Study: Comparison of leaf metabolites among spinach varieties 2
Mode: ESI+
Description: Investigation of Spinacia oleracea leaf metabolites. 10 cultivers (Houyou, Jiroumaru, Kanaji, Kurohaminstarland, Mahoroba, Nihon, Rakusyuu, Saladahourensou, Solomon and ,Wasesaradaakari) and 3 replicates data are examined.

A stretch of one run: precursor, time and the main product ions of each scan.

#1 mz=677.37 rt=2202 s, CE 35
strong (>30%): 310.03 439.22 497.08 516.92 557.51
medium (5-30%): 629.48

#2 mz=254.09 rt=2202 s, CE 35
strong (>30%): 151.11 152.11
medium (5-30%): 130.06 167.04 170.35 198.29 226.19 239.15
weak (<5%): 147.88 240.19

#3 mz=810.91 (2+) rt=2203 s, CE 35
strong (>30%): 680.09 736.58
medium (5-30%): 665.89 666.51 722.50 737.54 787.90 788.63 1065.59 1164.52 1165.56 1221.58
weak (<5%): 680.96 723.14 727.76 994.48

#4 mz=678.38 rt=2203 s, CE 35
strong (>30%): 323.00 349.45 516.07 537.29 660.77 666.18
medium (5-30%): 273.42 359.17 439.31 467.57 485.46 498.76 517.51 520.22 561.22 582.69 659.95

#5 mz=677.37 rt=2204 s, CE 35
strong (>30%): 660.33

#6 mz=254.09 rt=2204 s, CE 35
strong (>30%): 151.01 152.14
medium (5-30%): 129.01 129.99 153.20 167.06 168.25 198.12 226.16 239.23 240.21
weak (<5%): 123.95 179.05 185.37

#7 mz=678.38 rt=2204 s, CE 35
strong (>30%): 358.98 360.77 537.38 549.34 577.86 607.29 634.50 643.13 660.18
medium (5-30%): 309.10 480.37 498.43 516.37 622.54

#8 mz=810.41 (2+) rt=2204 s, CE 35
strong (>30%): 680.09 736.35 737.06
medium (5-30%): 666.09 681.05 722.70 727.70 788.17 793.56 801.74 994.38 1065.48 1066.58 1164.58 1165.61 1221.54 1222.58
weak (<5%): 792.84

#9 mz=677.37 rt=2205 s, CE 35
strong (>30%): 356.26 461.20 481.49 644.95
medium (5-30%): 405.43 426.39 659.30

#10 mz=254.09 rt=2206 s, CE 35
strong (>30%): 151.10 152.08 239.17
medium (5-30%): 129.17 130.13 141.88 153.02 168.03 179.31 225.17 226.09 240.20
weak (<5%): 143.32 198.14 227.23

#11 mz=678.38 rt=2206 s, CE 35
strong (>30%): 204.37 266.53 330.89 425.17 457.12 484.55 537.23 547.20 562.38 603.87 659.57 660.51
medium (5-30%): 207.19 417.46 462.86 467.39 493.09

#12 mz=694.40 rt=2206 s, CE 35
strong (>30%): 199.33 249.14 409.28 468.34 596.41 619.47 658.77 675.44
medium (5-30%): 434.21
